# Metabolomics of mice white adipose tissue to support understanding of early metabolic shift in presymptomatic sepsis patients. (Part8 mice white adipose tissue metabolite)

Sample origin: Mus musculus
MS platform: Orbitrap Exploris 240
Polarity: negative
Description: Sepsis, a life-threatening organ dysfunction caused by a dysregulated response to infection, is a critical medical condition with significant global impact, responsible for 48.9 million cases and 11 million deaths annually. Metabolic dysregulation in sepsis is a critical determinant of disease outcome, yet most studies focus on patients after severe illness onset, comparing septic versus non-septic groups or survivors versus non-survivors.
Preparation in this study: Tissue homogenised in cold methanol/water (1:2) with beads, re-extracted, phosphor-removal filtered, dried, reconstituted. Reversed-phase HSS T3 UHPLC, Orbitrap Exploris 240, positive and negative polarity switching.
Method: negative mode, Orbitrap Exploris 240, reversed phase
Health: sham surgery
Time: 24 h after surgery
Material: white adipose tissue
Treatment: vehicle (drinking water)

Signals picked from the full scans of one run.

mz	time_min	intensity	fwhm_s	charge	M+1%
68.996	5.61	6.0e5	5	-	-
102.949	5.61	3.5e5	20	-	-
239.903	5.61	1.9e5	77	-	-
207.931	5.63	2.7e5	39	-	-
357.089	5.63	1.5e5	3	-	-
188.986	5.64	3.7e5	3	-	-
68.996	5.69	6.0e5	6	-	-
221.842	5.69	1.9e5	68	-	-
229.874	5.70	2.9e5	89	-	-
219.863	5.72	2.0e5	67	-	-
125.873	5.73	1.5e6	54	-	-
127.870	5.73	9.9e5	99	-	-
205.840	5.73	6.7e5	77	-	-
207.837	5.73	6.1e5	78	-	-
163.847	5.73	2.6e5	79	-	-
161.850	5.73	2.5e5	78	-	-
197.902	5.73	2.4e5	57	-	-
209.834	5.73	2.0e5	80	-	-
218.103	5.80	1.0e6	3	1	10
306.992	5.80	3.5e5	3	-	-
271.015	5.80	2.1e5	3	-	-
342.968	5.80	1.6e5	3	-	-
102.949	5.81	3.4e5	9	-	-
68.996	5.83	6.2e5	7	-	-
100.934	5.94	5.2e5	3	-	-
172.991	5.96	1.0e6	3	1	6
225.897	5.97	1.8e6	101	1	3
215.869	5.97	1.7e6	97	-	-
135.902	5.97	1.6e6	58	-	-
217.866	5.97	1.1e6	98	-	-
68.996	6.02	7.1e5	9	-	-
219.845	6.02	2.8e5	79	-	-
212.002	6.11	3.9e5	3	1	10
126.881	6.18	2.9e5	13	-	-
187.861	6.19	1.9e5	68	-	-
170.833	6.20	1.7e5	81	-	-
68.996	6.22	8.0e5	13	-	-
245.013	6.30	1.9e5	3	-	-
301.914	6.31	1.8e5	3	-	-
311.943	6.31	1.7e5	3	-	-
102.949	6.34	3.2e5	12	-	-
126.881	6.37	2.9e5	9	-	-
197.890	6.37	1.6e5	91	-	-
100.934	6.41	4.4e5	10	-	-
125.873	6.47	1.2e6	3	-	-
230.997	6.53	1.4e6	3	1	8
129.867	6.60	1.6e5	95	-	-
135.902	6.61	1.6e6	10	1	1
125.873	6.61	1.5e6	16	-	-
100.934	6.61	5.1e5	18	-	-
167.928	6.61	3.3e5	86	-	-
213.915	6.61	2.0e5	75	-	-
238.875	6.61	1.9e5	95	-	-
157.872	6.67	2.4e5	101	-	-
68.996	6.69	1.0e6	14	-	-
155.874	6.69	3.5e5	101	-	-
183.848	6.72	3.4e5	37	-	-
185.845	6.72	2.2e5	33	-	-
170.871	6.73	3.4e5	103	-	-
193.877	6.73	2.3e5	59	-	-
201.889	6.76	2.7e5	80	-	-
148.879	6.76	1.9e5	79	-	-
203.886	6.76	1.7e5	63	-	-
228.846	6.76	1.5e5	71	-	-
149.887	6.78	1.8e5	58	-	-
126.881	6.79	3.4e5	45	-	-
172.868	6.79	2.3e5	103	-	-
68.996	6.82	1.0e6	7	-	-
125.873	6.83	1.1e6	4	-	-
186.113	6.85	3.7e5	3	-	-
68.996	6.87	9.5e5	4	-	-
100.934	6.93	5.2e5	3	-	-
234.924	6.93	1.5e5	34	-	-
125.873	6.94	1.0e6	15	-	-
68.996	6.94	1.0e6	3	-	-
68.996	6.98	1.1e6	6	-	-
100.934	7.02	7.0e5	4	-	-
173.082	7.02	3.4e5	3	-	-
244.985	7.03	2.4e5	5	-	-
224.895	7.05	2.1e5	59	-	-
100.934	7.07	5.3e5	6	-	-
243.890	7.08	1.8e5	63	-	-
68.996	7.12	1.2e6	9	-	-
239.093	7.19	1.9e5	3	-	-
298.943	7.24	9.2e6	3	1	5
138.020	7.25	9.3e5	3	1	7
211.098	7.25	2.8e5	3	1	12
299.935	7.27	2.0e5	3	-	-
309.963	7.28	4.0e5	3	1	16
187.098	7.29	4.3e6	3	1	10
223.028	7.29	4.6e5	3	-	-
339.956	7.29	1.6e5	3	-	-
241.039	7.29	1.5e5	3	-	-
171.103	7.32	9.6e5	3	1	10
348.051	7.34	1.7e5	3	-	-
68.996	7.37	1.3e6	11	-	-
214.145	7.37	1.9e5	3	-	-
412.207	7.39	1.5e6	3	1	17
361.209	7.39	9.5e5	3	1	17
344.219	7.39	6.9e5	3	1	19
298.214	7.39	4.7e5	3	1	14
334.190	7.39	4.6e5	3	1	15
253.192	7.39	2.9e5	3	-	-
223.028	7.40	2.7e5	3	-	-
236.096	7.40	2.2e5	3	-	-
385.961	7.41	2.2e5	3	1	30
287.198	7.41	1.7e5	3	-	-
309.102	7.45	2.8e5	3	1	12
68.996	7.46	1.4e6	8	1	2
201.113	7.50	3.4e5	3	1	12
435.958	7.53	1.8e5	3	-	-
228.161	7.56	2.2e5	3	-	-
68.996	7.58	1.5e6	6	-	-
250.976	7.59	3.7e5	3	-	-
134.987	7.59	1.8e5	3	-	-
291.070	7.64	2.9e5	3	-	-
309.102	7.64	2.6e5	4	-	-
68.996	7.67	1.4e6	5	-	-
299.198	7.68	2.1e5	3	-	-
431.229	7.68	1.7e5	3	-	-
100.934	7.69	1.7e6	16	-	-
215.129	7.69	3.4e5	3	-	-
85.947	7.69	2.2e5	29	-	-
242.176	7.73	1.7e6	3	1	15
413.975	7.73	7.7e5	3	1	25
387.099	7.73	2.3e5	3	-	-
100.934	7.74	8.4e5	6	-	-
297.047	7.74	2.6e5	3	-	-
68.996	7.75	1.5e6	8	-	-
459.980	7.80	1.8e5	3	-	-
383.982	7.83	5.4e6	3	1	22
373.953	7.83	2.1e6	3	1	24
396.960	7.83	4.7e5	3	-	-
381.987	7.83	3.4e5	3	-	-
451.970	7.83	2.0e5	2	-	-
100.934	7.84	1.5e6	3	-	-
540.822	7.89	2.3e5	88	-	-
488.238	7.92	3.6e5	3	1	27
293.176	7.97	6.1e5	3	1	16
428.070	7.97	2.5e5	3	-	-
438.098	7.97	1.6e5	3	-	-
326.903	8.01	4.0e5	90	-	-
207.139	8.02	1.1e6	3	1	14
169.925	8.02	2.2e5	64	-	-
100.934	8.03	1.7e6	10	-	-
239.129	8.03	3.0e5	3	-	-
331.249	8.03	2.7e5	3	-	-
429.988	8.05	1.9e5	3	-	-
419.959	8.05	1.7e5	2	-	-
326.830	8.06	3.2e5	91	-	-
243.160	8.06	1.7e5	3	-	-
68.996	8.08	1.2e6	11	-	-
380.015	8.11	4.1e5	3	-	-
390.044	8.11	3.6e5	3	1	16
334.010	8.11	1.7e5	3	-	-
344.038	8.11	1.5e5	3	-	-
411.306	8.14	1.8e5	3	-	-
349.836	8.16	1.7e5	68	-	-
618.764	8.17	2.0e5	86	-	-
100.934	8.18	8.6e5	5	-	-
100.934	8.19	1.5e6	4	-	-
85.947	8.19	2.2e5	24	-	-
145.931	8.20	2.3e6	74	-	-
235.926	8.20	2.3e6	77	-	-
221.947	8.20	1.6e6	70	1	5
177.957	8.20	7.8e5	69	-	-
404.846	8.20	1.6e5	85	-	-
252.916	8.20	1.5e5	63	-	-
472.834	8.21	5.3e5	88	-	-
102.949	8.21	4.0e5	272	-	-
474.835	8.21	1.5e5	82	-	-
194.082	8.24	2.8e5	3	-	-
68.996	8.27	1.1e6	3	-	-
458.001	8.28	2.8e6	3	1	30
447.972	8.28	1.0e6	3	1	26
470.979	8.28	1.8e5	3	-	-
456.006	8.28	1.7e5	3	1	29
100.934	8.30	8.9e5	4	-	-
394.890	8.31	4.3e5	90	-	-
307.856	8.32	2.7e5	85	-	-
534.805	8.32	1.5e5	62	-	-
476.776	8.33	1.9e5	129	-	-
253.919	8.33	1.6e5	77	-	-
100.934	8.34	9.0e5	4	-	-
203.906	8.34	2.8e5	76	-	-
248.904	8.37	3.1e5	66	-	-
243.890	8.38	1.9e5	67	-	-
143.935	8.38	1.6e5	68	-	-
242.944	8.39	1.7e5	60	-	-
258.916	8.40	4.0e5	107	-	-
100.934	8.42	1.5e6	5	-	-
343.260	8.42	2.9e5	3	1	20
203.886	8.43	2.6e5	66	-	-
228.846	8.43	1.6e5	57	-	-
328.213	8.43	1.5e5	3	-	-
123.902	8.45	2.0e5	67	-	-
239.067	8.49	3.6e5	4	-	-
226.892	8.50	1.8e5	57	-	-
336.859	8.52	9.1e5	87	-	-
180.973	8.52	4.4e5	88	-	-
